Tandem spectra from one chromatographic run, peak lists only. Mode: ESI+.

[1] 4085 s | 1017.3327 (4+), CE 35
1355.7250 (74) 1269.3423 (105) 1268.5067 (328) 1247.4382 (418) 1231.7764 (81)
1219.4690 (73) 1198.6951 (91) 1198.0756 (100) 1184.1899 (82) 1183.4910 (559)
1157.2703 (102) 1156.4854 (379) 1155.7208 (599) 1155.0542 (579) 1120.1798 (403)
1077.0737 (351) 1063.8199 (641) 1054.6390 (103) 999.3125 (316) 993.1818 (99)
980.6805 (76) 971.5842 (194) 970.6919 (878) 958.0734 (157) 914.3672 (475)
899.1899 (92) 880.4894 (210) 879.6202 (307) 878.6628 (999) 851.1403 (264)
794.7343 (74) 765.6416 (131) 736.9055 (77) 703.3270 (158) 661.1332 (73)
474.4364 (78)

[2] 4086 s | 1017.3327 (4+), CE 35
1572.8187 (178) 1419.9773 (125) 1394.0878 (173) 1224.8047 (133) 1198.2839 (133)
1174.5422 (117) 1086.6353 (533) 1076.7441 (378) 1019.0632 (160) 1013.9734 (396)
1000.3108 (715) 999.3466 (999) 998.4678 (691) 986.1354 (617) 982.1941 (125)
980.5082 (542) 960.5548 (208) 957.4634 (283) 955.6216 (222) 940.8379 (130)
878.6765 (677) 870.0779 (387) 861.1859 (167) 855.3955 (166) 854.4796 (329)
821.2421 (225) 786.8542 (198) 777.6111 (161) 726.1469 (195) 724.6198 (120)
722.5661 (149) 707.4000 (174) 706.1844 (125) 689.4136 (315) 581.9811 (143)
396.2986 (171)

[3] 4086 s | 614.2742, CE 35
604.8287 (54) 596.4177 (664) 595.7386 (999) 586.5426 (54) 581.4589 (69)
578.4366 (94) 570.4923 (114) 569.4278 (60) 567.9205 (256) 555.6141 (63)
554.9024 (121) 553.4112 (117) 552.3941 (79) 542.3708 (68) 533.9478 (56)
523.4021 (63) 515.6198 (68) 514.4675 (67) 505.8435 (85) 498.5370 (105)
481.9659 (106) 480.3875 (73) 479.2579 (88) 475.9066 (85) 456.5010 (60)
450.9983 (104) 449.9329 (131) 448.7327 (72) 409.7203 (92) 383.3998 (111)
371.6697 (58) 370.3436 (80) 328.4007 (53) 311.9636 (81) 296.2547 (64)
287.1057 (66)

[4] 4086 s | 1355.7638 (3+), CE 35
1847.9001 (51) 1847.2844 (45) 1797.8274 (48) 1796.9675 (999) 1748.1071 (51)
1648.3606 (155) 1591.3212 (81) 1536.7147 (41) 1534.2872 (54) 1530.0580 (40)
1460.8458 (77) 1403.9637 (66) 1338.3002 (94) 1304.6821 (52) 1303.8019 (160)
1297.0365 (50) 1247.5453 (430) 1231.9702 (231) 1218.8301 (78) 1198.3829 (575)
1192.3712 (72) 1183.5645 (138) 570.5273 (65)

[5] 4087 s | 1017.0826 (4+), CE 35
1442.7953 (185) 1404.6698 (221) 1323.4030 (284) 1297.5691 (603) 1269.4880 (259)
1247.1797 (833) 1231.9966 (188) 1219.2444 (219) 1183.6212 (776) 1156.5557 (181)
1155.5880 (641) 1154.8511 (551) 1146.5920 (180) 1120.1724 (270) 1064.3273 (311)
1063.5690 (575) 1049.7976 (236) 999.8914 (288) 999.0046 (222) 998.3333 (168)
992.9492 (321) 981.5420 (329) 970.7682 (999) 957.8015 (278) 941.1743 (166)
916.9149 (203) 914.4452 (410) 895.1644 (190) 893.5499 (196) 879.6111 (517)
878.5918 (483) 851.3524 (237) 783.3575 (237) 778.3076 (299) 765.7109 (364)
737.2276 (584)

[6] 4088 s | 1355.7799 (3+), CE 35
1847.4622 (65) 1797.8933 (138) 1796.9464 (999) 1748.5099 (44) 1648.3733 (181)
1591.1724 (92) 1534.5433 (45) 1461.2050 (45) 1460.5693 (65) 1404.5668 (103)
1403.8158 (52) 1304.4736 (67) 1303.6832 (80) 1297.3461 (57) 1247.5524 (301)
1232.0835 (141) 1226.2275 (43) 1218.7715 (54) 1198.2715 (589) 1183.6956 (109)

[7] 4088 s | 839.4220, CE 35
821.6107 (293) 820.4996 (720) 817.0174 (65) 814.3160 (46) 803.5180 (43)
761.6130 (398) 760.6213 (999) 676.4978 (61) 659.5767 (97) 658.5279 (87)
640.3829 (70) 615.3165 (89) 599.7692 (61) 598.4672 (169) 582.3036 (40)

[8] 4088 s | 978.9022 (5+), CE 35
1487.5522 (694) 1486.7128 (219) 1394.1904 (416) 1320.7911 (999) 1248.0048 (142)
1192.4246 (348) 1191.5127 (291) 1189.5420 (371) 1188.6736 (158) 1182.3057 (370)
1156.6963 (570) 1155.7822 (183) 1121.7711 (150) 1120.7905 (298) 1116.8809 (384)
1110.0566 (382) 1073.6653 (284) 1070.7944 (161) 961.0292 (199) 959.8240 (222)
958.9236 (253) 945.9466 (425) 931.7291 (191) 894.2499 (149) 893.5620 (176)
884.7717 (245) 860.7753 (134) 830.9301 (306) 808.4442 (204) 750.9625 (202)
701.9631 (300) 653.8469 (176) 640.4711 (148) 634.9068 (136) 618.9061 (135)
590.4160 (222)

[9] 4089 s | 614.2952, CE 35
605.4475 (81) 604.7595 (67) 597.3956 (279) 596.3117 (659) 595.4396 (999)
582.3735 (74) 572.5091 (57) 569.6547 (156) 568.8781 (161) 567.4958 (157)
564.9471 (86) 561.5903 (116) 553.4313 (117) 540.0795 (103) 539.4290 (125)
534.6589 (50) 509.5443 (70) 499.6049 (65) 497.9538 (69) 491.5672 (52)
489.4340 (86) 479.7011 (64) 449.6523 (179) 439.8136 (78) 436.8111 (84)
429.2084 (77) 427.7426 (62) 414.2706 (94) 411.2720 (78) 375.7960 (52)
316.2758 (105) 302.1031 (88) 293.2814 (60) 276.7808 (59) 268.9102 (113)
253.1160 (54)

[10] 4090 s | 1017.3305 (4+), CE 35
1634.7640 (88) 1297.1620 (157) 1269.1886 (114) 1268.5125 (461) 1248.0198 (312)
1247.3750 (186) 1198.1641 (156) 1186.4722 (87) 1183.7175 (520) 1156.2295 (454)
1155.4578 (999) 1147.3433 (133) 1120.6168 (137) 1120.0054 (261) 1077.1594 (168)
1063.7487 (498) 1043.3527 (93) 999.5471 (202) 998.0289 (159) 970.7809 (772)
963.8771 (93) 959.4719 (88) 957.4998 (167) 914.1259 (343) 898.6968 (122)
879.6057 (250) 878.6780 (661) 855.7344 (90) 851.1294 (413) 787.1599 (98)
778.0124 (237) 765.8042 (228) 739.1447 (155) 737.3295 (98) 735.3150 (139)
590.4363 (172)

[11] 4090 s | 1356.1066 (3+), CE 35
1847.7927 (48) 1847.1814 (46) 1797.7592 (103) 1796.8954 (999) 1788.3922 (49)
1748.1661 (44) 1648.2711 (267) 1590.9830 (67) 1534.0946 (54) 1461.1439 (60)
1460.2706 (60) 1404.5691 (92) 1403.7493 (82) 1337.6577 (48) 1304.3763 (43)
1303.7529 (70) 1269.6550 (91) 1263.8206 (72) 1247.5789 (443) 1232.1074 (120)
1219.0465 (99) 1198.3204 (697) 1192.2804 (47) 1183.3950 (220) 1154.9934 (78)

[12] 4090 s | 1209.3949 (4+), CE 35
1330.3953 (999) 1228.7585 (423) 1190.7335 (469) 1174.1267 (254) 1162.2095 (197)
1161.5386 (240) 1146.5925 (237) 1123.0875 (649) 1120.9421 (126) 1116.6528 (431)
1046.4937 (782) 1043.4099 (267) 1028.7124 (500) 986.9924 (335) 649.4564 (210)
557.1706 (112) 543.4511 (137) 470.2127 (236)

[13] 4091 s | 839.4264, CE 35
821.6010 (322) 820.4932 (573) 761.6557 (509) 760.5655 (999) 676.5064 (96)
658.7985 (104) 640.7123 (44) 599.6729 (75) 598.6231 (100)

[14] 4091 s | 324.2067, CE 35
268.1668 (999)

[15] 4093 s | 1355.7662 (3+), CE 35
1847.3688 (162) 1796.8352 (999) 1796.1881 (42) 1788.5455 (41) 1787.4305 (53)
1748.0862 (49) 1648.1212 (163) 1591.1001 (54) 1554.7469 (40) 1534.3766 (51)
1533.5599 (57) 1460.5192 (368) 1451.4727 (44) 1403.9886 (147) 1303.8840 (80)
1302.9668 (126) 1297.2495 (85) 1288.5750 (53) 1269.4324 (107) 1247.3479 (267)
1231.9133 (233) 1218.8506 (122) 1198.2242 (579) 1192.2192 (64) 1183.3762 (97)
1000.8553 (45) 570.5494 (58)

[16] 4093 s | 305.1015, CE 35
203.0365 (999)

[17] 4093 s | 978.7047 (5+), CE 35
1487.5286 (627) 1486.5397 (518) 1410.8257 (230) 1394.1407 (209) 1321.0145 (309)
1320.1320 (570) 1319.2581 (596) 1311.2211 (184) 1292.2501 (309) 1261.2832 (209)
1191.9617 (280) 1191.2408 (269) 1188.8805 (192) 1183.3540 (267) 1182.0780 (221)
1181.0299 (206) 1156.8346 (410) 1155.9626 (778) 1121.1993 (268) 1120.5353 (386)
1116.3442 (524) 1115.4622 (542) 1109.8459 (322) 1071.4288 (190) 960.7036 (488)
959.9839 (406) 950.5837 (244) 893.4946 (999) 884.7954 (182) 830.7928 (285)
808.9084 (413) 653.9986 (219) 634.0560 (179) 627.8739 (244) 589.9070 (188)
539.7390 (189)

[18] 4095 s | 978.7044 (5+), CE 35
1543.2134 (195) 1487.9835 (340) 1487.0341 (999) 1394.9171 (383) 1393.9901 (544)
1385.9281 (188) 1321.4764 (409) 1320.3949 (691) 1196.1478 (202) 1195.2654 (236)
1192.6089 (502) 1191.5251 (395) 1190.2662 (248) 1188.9578 (285) 1156.9779 (527)
1156.1748 (486) 1155.2683 (182) 1134.2209 (223) 1121.2218 (406) 1116.9729 (224)
1109.9917 (351) 1073.6456 (269) 1060.1869 (185) 1058.8918 (184) 1043.6702 (221)
950.4229 (380) 945.8531 (247) 860.4145 (218) 830.7234 (218) 770.2164 (209)
752.2453 (388) 701.8693 (303) 654.6871 (174) 653.9714 (280) 633.7374 (252)
618.8260 (225)

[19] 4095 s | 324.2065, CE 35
268.1562 (999)

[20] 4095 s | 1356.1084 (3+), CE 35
1847.7679 (52) 1847.0988 (108) 1796.8546 (999) 1648.7023 (64) 1648.0502 (72)
1572.8439 (60) 1534.1595 (45) 1460.4752 (101) 1403.7950 (180) 1311.8311 (42)
1303.9761 (134) 1291.6143 (50) 1269.5580 (53) 1259.7893 (42) 1247.2562 (345)
1231.6869 (44) 1218.8160 (60) 1213.8983 (52) 1199.4072 (64) 1198.1982 (694)
1183.3092 (109) 1154.6039 (42) 570.6041 (70)

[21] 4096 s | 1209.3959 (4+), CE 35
1943.2838 (73) 1892.9086 (57) 1870.7853 (85) 1757.4017 (57) 1476.9393 (999)
1470.9514 (246) 1465.1196 (55) 1461.9681 (50) 1452.1289 (63) 1427.8879 (381)
1394.0411 (326) 1381.9117 (52) 1366.8535 (43) 1356.3104 (44) 1340.9313 (40)
1263.4802 (51) 1262.6787 (149) 1261.9008 (179) 1256.6174 (44) 1255.7571 (155)
1244.0723 (62) 1169.3417 (53) 1164.2410 (80) 1103.5265 (91) 1055.5676 (104)
1054.4902 (67) 1036.6995 (40) 903.2277 (44) 618.3986 (49)

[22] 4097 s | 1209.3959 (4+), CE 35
1924.4031 (264) 1757.4205 (105) 1756.6986 (63) 1683.7917 (568) 1680.3153 (129)
1551.9301 (302) 1516.4585 (169) 1480.3995 (86) 1468.2318 (99) 1460.6095 (399)
1450.9908 (294) 1431.8595 (387) 1374.7870 (79) 1344.3693 (999) 1330.9604 (104)
1306.8248 (84) 1303.8989 (168) 1255.5527 (757) 1201.1689 (367) 1173.8091 (301)
1154.4196 (327) 1147.3135 (167) 1080.1554 (234) 1047.5273 (167) 1036.8032 (176)
1008.5391 (174) 922.0559 (200) 864.6172 (117) 832.4293 (309) 823.1456 (144)
739.6407 (293) 727.8455 (89) 685.2435 (544) 544.3688 (125) 511.4451 (628)
488.4633 (79)

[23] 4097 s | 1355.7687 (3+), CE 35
1953.7230 (49) 1847.0999 (258) 1797.3654 (224) 1796.6346 (976) 1704.6537 (60)
1648.1508 (268) 1591.0970 (123) 1572.7958 (85) 1555.0905 (142) 1537.9514 (49)
1534.1301 (70) 1530.0724 (60) 1512.9979 (49) 1462.3025 (82) 1460.4298 (315)
1404.1149 (259) 1402.0538 (47) 1338.2657 (157) 1332.2842 (84) 1304.2727 (93)
1303.3593 (137) 1297.6133 (57) 1263.3250 (52) 1259.5977 (66) 1248.0168 (189)
1247.2787 (885) 1231.8850 (519) 1218.8013 (172) 1198.1383 (999) 1191.9628 (157)
1183.2957 (65) 1154.5974 (88) 1033.6455 (106) 864.4285 (70) 786.3269 (64)
570.4860 (266)

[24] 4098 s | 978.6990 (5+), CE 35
1488.0560 (213) 1487.1948 (617) 1478.5656 (236) 1394.6078 (471) 1393.7260 (353)
1321.4354 (224) 1320.4779 (689) 1195.5225 (346) 1192.1100 (661) 1189.0598 (395)
1157.1501 (178) 1156.4690 (999) 1147.3127 (213) 1121.2024 (268) 1116.1212 (319)
1109.5674 (228) 1079.9884 (213) 1072.8972 (220) 1059.4221 (198) 1052.3491 (255)
1014.9111 (177) 961.1165 (327) 960.2465 (366) 959.6179 (205) 951.6586 (174)
949.7126 (217) 916.7739 (276) 894.2905 (235) 860.3871 (190) 843.4547 (223)
808.6982 (403) 752.2569 (393) 750.9675 (191) 702.1285 (339) 634.0246 (561)
590.0533 (287)

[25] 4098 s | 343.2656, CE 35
325.2035 (999)

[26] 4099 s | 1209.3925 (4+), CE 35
1901.0804 (490) 1744.9452 (106) 1687.1866 (126) 1584.0038 (455) 1532.2345 (154)
1507.6997 (181) 1470.9333 (999) 1460.5674 (728) 1317.9252 (514) 1307.9872 (556)
1266.8506 (672) 1252.0894 (106) 1191.4414 (707) 1179.4958 (346) 1177.4587 (337)
1174.1182 (290) 1155.9775 (91) 1147.3086 (503) 1109.4932 (415) 1092.1459 (186)
1047.6978 (130) 1036.1233 (298) 1020.8971 (214) 950.1196 (880) 894.0819 (241)
891.6666 (205) 874.5643 (162) 803.6251 (318) 770.6042 (334) 668.4561 (454)
559.0132 (337) 544.0552 (440) 418.3893 (358) 410.2949 (286)

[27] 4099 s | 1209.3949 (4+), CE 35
1925.5652 (148) 1891.5764 (227) 1866.4573 (260) 1765.6741 (272) 1306.8989 (278)
1261.1691 (999) 1200.3179 (653) 1192.4487 (147) 1191.6270 (749) 1181.6273 (530)
1157.2946 (425) 1124.9158 (97) 1098.3617 (129) 1060.4600 (89) 1055.0757 (305)
1047.5544 (613) 1017.1770 (527) 1016.4897 (122) 989.7448 (806) 957.9237 (227)
918.2389 (539) 859.6134 (208) 798.8376 (510)

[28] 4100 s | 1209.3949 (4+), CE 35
1901.0096 (437) 1817.7201 (215) 1801.4532 (160) 1767.0272 (431) 1757.0369 (372)
1651.8398 (802) 1593.5062 (163) 1528.6143 (411) 1477.2482 (173) 1476.3516 (260)
1470.9572 (121) 1460.1781 (195) 1452.7150 (160) 1451.6273 (328) 1332.7218 (532)
1261.5913 (405) 1255.9685 (766) 1192.4939 (454) 1191.6548 (705) 1183.7285 (245)
1171.5613 (225) 1164.3790 (234) 1155.9546 (146) 1117.0039 (359) 1111.3086 (546)
1103.1022 (999) 1085.6851 (220) 1077.9587 (136) 1036.8979 (312) 1033.7107 (138)
950.6782 (353) 932.2645 (432) 652.5201 (158) 631.4010 (249) 588.4902 (420)
431.3798 (181)

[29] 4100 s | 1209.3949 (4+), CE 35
1192.5688 (403) 1191.7719 (605) 1146.7271 (355) 1075.8503 (473) 1065.7408 (529)
1060.9014 (309) 1046.6243 (333) 990.4955 (524) 968.2649 (310) 964.7501 (999)
942.0563 (269) 884.7046 (124) 717.3816 (446) 599.2225 (116) 511.9569 (470)
441.2317 (586) 412.4205 (574)

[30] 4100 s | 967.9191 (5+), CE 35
1304.1394 (98) 1293.9520 (72) 1290.3041 (93) 1261.9023 (107) 1255.8020 (92)
1254.0625 (87) 1252.1466 (103) 1212.4926 (197) 1198.0107 (65) 1108.4882 (65)
1107.3158 (305) 1103.6570 (110) 1102.9503 (999) 1073.4430 (93) 1070.5820 (94)
1055.6162 (77) 1054.4177 (142) 1045.1371 (221) 992.4971 (90) 950.5864 (121)
946.2595 (499) 930.4979 (73) 909.6006 (221) 905.9203 (127) 902.8193 (64)
892.2090 (55) 879.6176 (78) 872.7205 (618) 815.7889 (126) 761.4886 (55)
653.8565 (62) 647.1400 (59) 645.3298 (60) 634.4302 (62) 633.6525 (160)
539.2863 (96)

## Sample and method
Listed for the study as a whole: Petroselinum crispum, blank sample
Acquired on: LTQ-FT (Thermo Fisher Scientific)
Sample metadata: treatment: cultivation shelf grown; tissue: shoot; cultivar: Paramount; organism: Petroselinum crispum
Title: LC-MS analysis of parsley
